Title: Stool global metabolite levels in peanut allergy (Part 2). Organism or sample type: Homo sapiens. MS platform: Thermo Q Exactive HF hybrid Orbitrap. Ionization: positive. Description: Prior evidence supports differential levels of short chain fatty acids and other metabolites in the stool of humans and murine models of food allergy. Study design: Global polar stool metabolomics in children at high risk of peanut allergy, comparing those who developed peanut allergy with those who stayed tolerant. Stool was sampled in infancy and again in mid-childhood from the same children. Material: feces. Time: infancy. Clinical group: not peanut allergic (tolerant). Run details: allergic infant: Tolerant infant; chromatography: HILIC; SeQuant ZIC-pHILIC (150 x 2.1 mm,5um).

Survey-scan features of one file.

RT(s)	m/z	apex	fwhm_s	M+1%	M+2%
735	175.1448	1.5e5	12	-	-
735	284.0989	1.4e5	11	-	-
737	351.1970	8.6e5	11	12	11
737	259.1410	4.3e5	14	-	-
737	259.1390	4.2e5	19	-	-
737	435.1945	4.0e5	10	-	-
737	373.1786	3.1e5	10	-	-
737	175.1086	3.0e5	13	-	-
737	493.3978	2.5e5	43	40	-
737	175.5489	2.1e5	10	-	-
737	133.0975	1.9e5	14	-	-
737	176.6597	1.7e5	10	-	-
737	97.9921	1.5e5	18	-	-
738	233.1854	7.6e5	19	13	-
738	116.0710	6.1e5	11	-	-
738	351.2000	6.0e5	11	17	16
738	115.0872	1.6e5	11	-	-
738	274.1496	1.5e5	17	-	-
738	145.1340	1.5e5	21	-	-
738	193.0822	1.4e5	10	-	-
738	176.0190	1.3e5	15	-	-
740	176.0613	7.3e5	18	8	-
740	245.1140	3.9e5	13	-	-
740	185.1145	3.2e5	13	-	-
740	281.6473	2.4e5	18	42	-
740	373.1825	2.4e5	13	-	-
740	159.0409	1.3e5	18	-	-
741	272.1704	3.9e5	37	14	-
741	245.1123	3.5e5	17	-	-
743	176.1460	8.7e5	15	-	-
743	205.0812	1.6e5	19	-	-
743	114.0555	1.6e5	11	-	-
743	166.0716	1.5e5	18	-	-
743	353.1898	1.3e5	15	-	-
744	205.0825	2.3e5	31	-	-
744	247.1278	2.0e5	13	24	-
744	248.1616	1.6e5	17	-	-
744	207.1490	1.3e5	10	-	-
745	219.1711	1.7e5	28	-	-
746	171.0267	2.6e5	12	-	-
